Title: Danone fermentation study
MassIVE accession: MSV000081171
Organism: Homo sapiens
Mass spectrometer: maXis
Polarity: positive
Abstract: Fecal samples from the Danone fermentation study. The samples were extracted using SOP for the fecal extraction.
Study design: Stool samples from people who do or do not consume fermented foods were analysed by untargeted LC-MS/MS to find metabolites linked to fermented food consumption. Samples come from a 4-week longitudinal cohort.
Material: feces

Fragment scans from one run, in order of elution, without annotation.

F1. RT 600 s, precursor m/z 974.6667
974.665/100 972.685/18 972.196/11 911.634/8
854.583/7 795.533/8 737.505/13 621.422/10
447.299/7 273.193/9 244.164/8 233.177/8
186.125/9 175.132/14 117.090/17 115.075/9
101.096/6 87.043/7

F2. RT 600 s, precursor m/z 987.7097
987.714/100 986.194/17 985.739/9 985.231/10
984.736/12 911.637/9 853.589/10 795.540/13
737.500/13 679.462/15 621.417/12 563.376/11
505.334/11 447.292/9 389.255/8 117.089/8
99.080/7 87.042/10

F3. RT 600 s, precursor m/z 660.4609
658.105/51 657.773/70 657.441/100 563.374/41
505.335/58 496.334/39 447.293/60 438.288/44
409.269/43 389.248/42 267.171/43 247.833/50
233.177/43 186.121/52 157.121/37 117.090/59
99.078/48 81.029/46

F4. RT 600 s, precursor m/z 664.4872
621.421/62 563.381/62 505.332/63 496.329/42
467.307/63 447.295/100 438.288/47 409.267/56
389.251/57 380.246/45 325.222/43 273.185/43
267.175/53 247.827/58 186.122/55 175.131/42
117.090/96 99.079/55

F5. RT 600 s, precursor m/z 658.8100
563.371/56 525.848/51 505.333/66 467.813/48
447.293/100 438.285/71 389.253/72 371.241/55
267.174/53 247.829/90 244.164/53 227.809/46
186.123/66 175.132/83 157.121/62 157.104/48
117.090/80 81.029/50

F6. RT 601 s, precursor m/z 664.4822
621.418/65 563.377/55 525.348/50 505.333/99
447.293/100 438.288/72 389.251/72 325.217/71
305.872/58 273.186/62 267.176/91 247.829/72
244.164/53 215.144/58 186.124/72 175.130/48
117.090/96 99.081/61

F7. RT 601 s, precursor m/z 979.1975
976.167/32 975.663/58 975.162/100 974.664/40
952.156/20 795.545/23 679.454/19 621.417/26
563.373/20 505.338/22 273.191/27 233.176/32
186.123/23 175.132/45 157.121/20 117.090/45
99.078/21 87.043/20

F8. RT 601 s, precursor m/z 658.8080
505.338/40 496.333/35 467.308/43 447.286/51
438.290/44 409.769/33 409.265/40 389.248/46
380.244/55 244.167/31 233.174/32 215.146/32
186.120/40 175.131/43 117.089/100 101.095/33
99.078/46 81.030/39

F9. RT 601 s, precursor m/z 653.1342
369.237/6 339.116/4 338.107/16 337.104/100
199.121/5 137.107/5 117.090/9

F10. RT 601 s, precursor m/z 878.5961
878.593/100 876.710/6 876.634/16 876.119/27
875.939/4 875.660/7 875.627/9 874.781/5
874.703/5 874.609/16 874.107/9 858.089/4
856.097/5 855.588/5 686.487/5 671.452/5
600.452/4 264.179/4

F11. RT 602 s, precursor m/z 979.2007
976.167/34 975.672/60 975.168/100 974.671/33
795.546/29 737.502/25 679.460/32 621.421/30
302.210/34 273.187/49 244.166/38 233.173/35
186.125/27 175.132/45 157.123/40 117.090/77
101.095/32 87.043/29

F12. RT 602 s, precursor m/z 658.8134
621.413/50 505.340/76 467.312/80 447.294/63
438.287/71 409.271/47 389.253/46 380.253/42
273.185/52 267.176/66 248.164/49 247.829/47
244.166/64 186.124/94 175.131/56 117.090/100
99.079/47 81.029/51

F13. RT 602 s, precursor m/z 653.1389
505.339/4 338.110/13 337.106/100 233.175/6
199.124/7 175.134/9 157.120/4 117.091/10
108.085/4

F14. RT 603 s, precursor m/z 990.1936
990.193/100 988.670/11 988.216/9 987.715/15
987.212/14 986.690/2 986.192/2 911.632/1
853.587/1 795.547/1 737.502/2 679.465/2
621.420/2 563.378/1 505.338/1 447.294/1
389.254/1 87.043/1

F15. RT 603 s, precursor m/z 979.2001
975.677/61 975.172/87 853.589/44 795.549/52
737.505/69 679.462/54 621.418/52 563.380/54
505.335/52 331.226/45 302.210/40 273.188/69
233.173/43 175.131/78 117.090/100 101.096/43
99.080/51 87.043/59

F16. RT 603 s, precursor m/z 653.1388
338.109/22 337.106/100 215.150/6 199.124/4
195.804/5 175.132/9 166.126/6 157.125/6
117.089/8 108.084/5 87.042/4

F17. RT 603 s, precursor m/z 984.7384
984.726/58 911.633/64 854.593/58 853.590/70
796.548/50 795.548/100 737.506/73 680.464/42
679.463/91 621.417/93 563.380/54 505.336/61
447.292/68 389.250/44 233.176/40 175.132/39
117.090/54 87.043/41

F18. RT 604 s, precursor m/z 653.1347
563.379/5 447.302/5 338.107/25 337.104/100
291.214/4 233.176/10 215.150/11 186.124/5
175.132/12 166.128/10 157.121/6 137.105/4
117.090/11 115.075/4 108.085/9 101.094/7
87.043/8

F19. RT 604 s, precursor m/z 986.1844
986.187/96 969.670/41 911.627/51 854.584/33
853.587/87 796.550/34 795.547/100 738.511/45
737.503/96 680.464/46 679.458/80 621.419/85
563.376/63 505.337/50 447.290/63 175.132/42
117.090/61 87.044/44

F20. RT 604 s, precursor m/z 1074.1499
992.192/6 991.689/10 991.193/24 990.691/47
990.624/9 990.189/95 990.067/4 989.687/100
989.163/16 988.667/11

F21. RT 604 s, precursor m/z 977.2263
975.168/89 974.670/100 853.588/61 795.544/91
737.502/68 679.460/75 621.425/72 563.384/55
505.335/65 389.265/60 302.205/83 273.189/62
233.173/62 175.132/95 117.090/82 101.096/66
99.079/71 87.042/98

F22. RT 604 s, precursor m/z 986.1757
986.186/67 966.165/32 912.632/40 911.623/49
854.587/36 853.581/54 796.546/36 795.546/55
738.501/55 737.501/75 679.459/100 621.419/66
563.373/64 505.333/65 447.288/32 389.250/41
175.131/35 87.043/48

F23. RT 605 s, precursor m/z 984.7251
969.672/42 911.633/48 854.590/35 853.579/60
795.544/96 738.500/39 737.501/100 680.461/36
679.461/91 622.424/38 621.415/85 563.378/65
505.334/65 447.293/75 389.251/53 175.131/55
117.090/54 87.043/68

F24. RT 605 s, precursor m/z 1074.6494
991.699/9 991.187/28 990.694/52 990.190/100
989.685/83 989.173/8 988.640/6

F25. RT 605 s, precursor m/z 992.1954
990.692/61 990.190/100 989.688/92 989.168/9
988.666/8 988.216/5 987.713/5

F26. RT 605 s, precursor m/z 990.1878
990.189/100 988.668/9 988.216/9 987.712/15
987.209/12 986.684/2 986.186/2 911.626/1
853.584/2 795.545/2 737.503/2 680.461/1
679.458/3 621.420/2 563.375/2 505.334/1
447.290/1 389.249/1

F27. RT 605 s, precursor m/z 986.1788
986.182/56 969.670/49 911.629/58 854.583/30
853.588/83 796.547/34 795.544/100 738.503/41
737.504/89 679.456/74 621.420/82 563.376/52
505.336/60 447.295/40 175.134/34 117.090/56
99.080/30 87.043/47

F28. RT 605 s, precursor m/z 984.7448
911.629/55 854.600/35 853.586/52 795.540/85
738.501/44 737.499/80 680.457/31 679.458/100
622.424/40 621.421/51 563.375/54 505.336/55
447.292/42 389.253/44 175.132/42 117.090/58
99.079/33 87.044/48

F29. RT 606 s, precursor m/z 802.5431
802.547/100 800.891/32 800.834/9 800.671/10
800.578/19 800.540/20 799.617/28 799.554/18
799.232/11 798.542/10 784.544/10 784.212/15
783.878/23 783.542/21 438.292/8 315.197/8
305.873/8 87.042/11

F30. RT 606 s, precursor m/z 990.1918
990.191/100 988.668/10 988.213/9 987.712/13
987.208/14 986.689/2 986.188/2 969.668/1
911.632/1 853.591/2 795.544/2 737.502/2
679.461/2 621.419/2 563.378/1 505.335/1
447.291/1 117.090/1
